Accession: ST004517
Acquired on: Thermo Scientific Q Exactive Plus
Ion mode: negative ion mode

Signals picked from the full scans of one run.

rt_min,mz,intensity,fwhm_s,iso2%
17.57,106.0410,6.9e5,2,-
17.58,145.9836,1.2e5,44,-
17.59,84.0091,7.9e5,3,-
17.60,113.9262,1.2e5,14,-
17.62,116.9209,2.7e5,10,-
17.64,90.0097,4.4e5,2,-
17.64,131.0364,3.0e5,4,-
17.64,99.9258,2.2e5,21,-
17.64,145.0521,1.9e5,4,-
17.64,141.0207,1.4e5,3,-
17.64,130.0411,1.4e5,2,-
17.64,107.0363,1.2e5,1,-
17.64,157.0520,1.1e5,1,-
17.64,89.0145,1.1e5,2,-
17.64,83.0251,9.7e4,5,-
17.64,92.0254,8.5e4,1,-
17.65,405.0042,1.6e5,29,-
17.65,212.9895,1.3e5,31,-
17.66,84.9907,7.5e5,7,-
17.66,298.0058,3.5e5,53,-
17.66,101.9338,1.8e5,7,-
17.71,84.0091,1.0e6,10,-
17.71,151.9966,2.8e5,9,-
17.72,101.9338,1.8e5,2,-
17.75,84.9907,7.1e5,10,-
17.78,712.5522,1.5e5,8,-
17.79,131.0364,1.0e5,6,-
17.80,90.0097,1.2e5,2,-
17.80,98.9392,8.0e4,6,-
17.84,84.0091,8.4e5,2,-
17.84,369.3374,3.5e5,6,-
17.87,90.0097,1.1e5,2,-
17.87,131.0363,9.7e4,2,-
17.87,370.3408,8.8e4,6,-
17.88,196.0364,1.8e5,8,-
17.90,84.0091,9.6e5,10,-
17.90,423.3480,9.6e5,4,4
17.91,397.3322,8.2e5,4,4
17.92,84.0090,1.0e6,2,-
17.95,84.9908,7.3e5,3,-
17.95,101.9337,2.0e5,9,-
17.96,106.0411,9.0e5,2,-
17.97,116.9209,4.2e5,22,-
17.97,151.9965,3.8e5,7,-
18.00,326.9824,3.4e5,6,-
18.00,173.9785,3.2e5,8,-
18.00,394.9697,2.4e5,4,-
18.00,258.9950,2.2e5,32,-
18.00,365.9933,1.9e5,31,-
18.00,462.9573,1.5e5,4,-
18.00,433.9807,1.3e5,5,-
18.00,241.9660,1.2e5,6,-
18.00,530.9450,8.7e4,4,-
18.02,141.9238,1.0e6,3,-
18.02,113.9262,6.7e5,4,-
18.02,229.9011,6.5e5,2,-
18.02,312.8363,6.2e5,3,-
18.02,102.9320,6.0e5,2,-
18.02,142.9290,5.8e5,4,-
18.02,93.0094,5.5e5,3,-
18.02,139.9446,5.2e5,4,-
18.02,135.9710,4.9e5,4,-
18.02,98.9491,4.2e5,4,-
18.02,132.9231,3.2e5,3,-
18.02,125.9289,3.1e5,3,-
18.02,248.9734,2.5e5,3,-
18.02,109.9340,2.2e5,3,-
18.02,118.0046,2.1e5,3,-
18.02,251.9219,2.1e5,5,-
18.02,372.9490,2.0e5,4,-
18.02,121.0043,1.8e5,3,-
18.02,96.9597,1.8e5,3,-
18.02,304.9616,1.8e5,3,-
18.02,184.9345,1.8e5,3,-
18.02,212.9373,1.7e5,5,-
18.02,343.9725,1.1e5,2,-
18.02,97.9313,1.1e5,4,-
18.02,275.9850,1.1e5,2,-
18.02,411.9599,9.1e4,2,-
18.02,105.9604,8.5e4,13,-
18.03,168.9867,5.9e5,4,-
18.03,135.8948,5.8e5,3,-
18.03,333.9381,3.8e5,5,-
18.03,212.9110,3.0e5,3,-
18.03,280.8982,2.6e5,2,-
18.03,132.9002,2.4e5,3,-
18.03,265.9508,2.3e5,5,-
18.03,137.8918,1.9e5,3,-
18.03,110.9758,1.6e5,2,-
18.03,124.9968,1.3e5,3,-
18.03,236.9743,1.1e5,2,-
18.03,440.9362,1.1e5,3,-
18.03,103.9765,8.5e4,4,-
18.03,140.9862,8.4e4,4,-
18.03,122.9756,8.2e4,3,-
18.03,508.9239,8.0e4,3,-
18.05,293.1794,9.1e5,3,-
18.05,119.9469,7.9e5,3,-
18.05,280.1245,7.8e5,2,-
18.05,479.2837,7.2e5,4,-
18.05,311.1687,6.6e5,3,-
18.05,497.2946,2.9e5,6,-
18.05,462.2685,2.6e5,4,-
18.05,297.1529,2.2e5,4,-
18.05,388.2528,2.2e5,4,-
18.05,309.1741,2.1e5,3,-
18.05,762.5571,1.9e5,4,-
18.05,321.2106,1.9e5,3,-
18.05,337.2054,1.7e5,4,-
18.05,483.3165,1.7e5,5,-
18.05,256.9973,1.7e5,4,-
18.05,922.6832,1.6e5,4,32
18.05,495.2792,1.6e5,5,-
18.05,270.9429,1.6e5,22,-
18.05,536.3053,1.5e5,4,-
18.05,479.3199,1.4e5,3,-
18.05,904.6703,1.3e5,3,-
18.05,878.6533,1.3e5,4,-
18.05,736.5193,1.2e5,4,-
18.05,150.8874,1.0e5,3,-
18.05,381.2315,1.0e5,4,-
18.05,463.2887,9.9e4,3,-
18.05,433.3453,9.7e4,6,-
18.05,513.2895,8.7e4,6,-
18.05,287.0081,8.6e4,4,-
18.05,812.5424,8.1e4,3,-
18.06,355.9589,9.5e5,3,-
18.06,287.9715,9.5e5,3,-
18.06,170.9443,8.6e5,3,-
18.06,423.9463,6.3e5,3,-
18.06,152.9782,5.3e5,9,-
18.06,219.9840,5.1e5,9,-
18.06,491.9337,5.0e5,3,-
18.06,533.2919,4.9e5,3,-
18.06,345.9301,4.7e5,6,-
18.06,493.2937,4.2e5,4,-
18.06,277.9427,3.6e5,6,-
18.06,467.2779,3.4e5,4,-
18.06,108.0066,3.2e5,5,-
18.06,559.9209,3.1e5,4,-
18.06,220.9657,3.0e5,3,-
18.06,141.9677,2.8e5,3,-
18.06,794.5327,2.5e5,5,-
18.06,401.9255,2.2e5,5,-
18.06,627.9085,2.0e5,4,-
18.06,163.8974,2.0e5,2,-
18.06,601.2793,2.0e5,3,-
18.06,469.9128,1.9e5,3,-
18.06,119.9074,1.8e5,4,-
18.06,549.2872,1.5e5,4,-
18.06,335.1525,1.4e5,3,-
18.06,537.9010,1.3e5,3,-
18.06,288.9531,1.2e5,3,-
18.06,129.9364,1.2e5,6,-
18.06,509.2910,1.1e5,5,-
18.06,289.8906,1.1e5,2,-
18.06,419.2569,1.1e5,4,-
18.06,333.1355,1.0e5,3,-
18.06,669.2760,9.7e4,3,-
18.06,393.1718,9.6e4,3,-
18.06,1034.8059,8.3e4,2,-
18.06,407.1873,8.2e4,3,-
18.06,721.5022,8.1e4,3,-
18.07,136.8631,7.7e5,4,-
18.07,396.8911,7.1e5,2,-
18.07,367.9063,5.5e5,3,-
18.07,796.5580,3.5e5,3,-
18.07,464.8786,3.1e5,2,-
18.07,398.8865,2.8e5,2,-
18.07,232.9313,2.7e5,10,-
18.07,330.8994,2.7e5,3,-
18.07,532.8661,2.2e5,2,-
18.07,824.5903,1.9e5,2,-
18.07,332.9220,1.9e5,4,-
18.07,393.8938,1.7e5,5,-
18.07,229.9373,1.4e5,10,-
18.07,325.9065,1.3e5,3,-
18.07,137.0357,1.3e5,4,-
18.07,466.8738,1.3e5,2,-
18.07,138.8602,1.1e5,3,-
18.07,128.9597,1.1e5,4,-
18.07,923.5591,9.5e4,3,-
18.07,875.5571,8.9e4,2,-
18.07,210.8842,8.5e4,6,-
18.07,299.2594,8.2e4,13,-
18.09,328.9039,7.4e5,3,-
18.09,155.8743,6.0e5,3,-
18.09,260.9164,4.6e5,3,-
18.09,157.8722,3.3e5,3,-
18.09,394.8907,3.3e5,3,-
18.09,189.9318,3.2e5,4,-
18.09,362.8756,2.7e5,4,-
18.09,258.9161,2.7e5,3,-
18.09,326.9034,2.6e5,3,-
18.09,96.9601,2.4e5,79,-
18.09,158.9786,1.8e5,2,-
18.09,262.9121,1.8e5,3,-
18.09,145.9419,1.5e5,4,-
18.09,257.9192,1.4e5,3,-
18.09,148.9391,1.0e5,5,-
18.10,146.9235,7.3e5,6,-
18.10,187.9421,6.1e5,13,-
18.10,174.9563,4.8e5,6,-
18.10,390.8705,2.9e5,6,-
18.10,148.9189,2.7e5,6,-
18.10,90.9336,2.5e5,5,-
18.10,136.9099,1.2e5,11,-
18.10,340.8604,1.0e5,3,-
18.10,342.8551,1.0e5,3,-
18.10,89.9257,9.4e4,6,-
18.11,126.8811,4.0e5,7,61
18.11,92.9282,3.2e5,3,-
18.11,180.8999,3.0e5,10,-
18.11,136.8946,2.5e5,3,-
18.11,172.8680,2.2e5,6,-
18.11,182.9003,1.2e5,4,-
18.11,138.8900,8.8e4,3,-
18.13,215.8688,7.8e5,7,-
18.13,209.8341,6.4e5,3,-
18.13,125.8733,6.1e5,4,-
18.13,217.8658,4.8e5,8,-
18.13,170.8710,4.0e5,6,-
18.13,127.8704,3.8e5,4,-
18.13,158.8469,3.3e5,3,-
18.13,161.8500,1.9e5,3,-
18.13,221.9031,1.7e5,4,-
18.13,166.8334,1.4e5,3,-
18.14,254.8798,1.8e5,10,-
18.14,165.8919,1.5e5,7,-
18.14,167.8892,1.0e5,7,-
18.16,187.8613,4.5e5,7,-
18.16,189.8583,2.6e5,7,-
18.16,256.8769,1.2e5,9,-
18.17,146.9661,9.6e5,4,-
18.17,101.9809,3.5e5,12,-
18.17,197.8901,1.2e5,13,-
18.18,129.9759,2.5e5,44,-
18.18,168.9869,1.7e5,16,-
18.22,146.9661,7.9e5,4,-
18.23,146.9388,7.7e5,17,-
18.23,206.9730,3.2e5,18,-
18.23,225.8976,2.4e5,16,-
18.23,114.9341,1.5e5,22,-
18.23,185.9499,1.1e5,13,-
18.23,212.9374,1.1e5,17,-
18.23,264.9086,1.0e5,14,-
18.23,217.9889,8.7e4,18,-
18.24,117.9288,3.6e5,23,-
18.24,102.9489,1.5e5,20,-
18.25,115.9208,4.6e5,13,-
18.25,173.9264,3.0e5,18,-
18.25,144.9236,2.6e5,20,-
18.25,118.9269,8.3e4,25,-
18.30,178.9780,3.8e5,32,-
18.33,146.9661,8.0e5,5,-
18.33,89.0245,8.1e5,14,-
18.37,89.0245,8.5e5,4,-
18.37,117.0194,2.0e5,58,-
18.45,89.0245,8.6e5,6,-
18.48,146.9661,9.6e5,9,-
18.54,146.9661,9.3e5,10,-
18.55,89.0245,8.0e5,2,-
18.75,146.9660,8.4e5,20,-
18.84,101.0244,2.4e5,75,-
18.85,89.0245,9.9e5,9,-
18.94,96.9696,2.3e5,58,-
18.94,129.9758,1.2e5,32,-
18.97,89.0245,1.0e6,5,-
18.98,146.9660,6.5e5,5,-
19.11,89.0244,9.9e5,13,-
19.13,96.9696,2.2e5,14,-
19.14,117.0193,1.8e5,7,-
19.16,87.0088,1.2e5,59,-
19.18,146.9660,5.3e5,18,-
19.27,117.0193,1.8e5,2,-
19.27,89.0244,1.0e6,8,-
19.29,117.0193,1.8e5,2,-
19.29,91.0037,1.4e5,81,-
19.35,117.0193,1.9e5,11,-
19.36,116.9285,4.4e5,8,-
19.36,96.9696,2.2e5,6,-
19.40,89.0244,1.0e6,10,-
19.40,88.9881,1.9e5,16,-
19.40,96.9601,1.8e5,24,-
19.43,121.0295,1.8e5,76,-
19.49,116.9285,4.1e5,3,-
19.50,96.9696,2.2e5,5,-
19.50,146.9660,3.8e5,4,-
19.53,165.0193,8.1e4,2,-
19.54,87.0087,1.3e5,24,-
19.56,89.0244,1.0e6,8,-
19.57,117.0193,1.7e5,9,-
19.59,146.9660,3.7e5,26,-
19.70,116.9285,3.6e5,5,-
19.76,89.0244,9.1e5,4,-
19.77,116.9285,3.4e5,7,-
19.77,117.0193,1.9e5,16,-
19.78,101.0244,2.4e5,31,-
19.83,88.9881,4.1e5,24,-
19.88,116.9285,3.1e5,7,-
19.90,89.0244,9.8e5,3,-
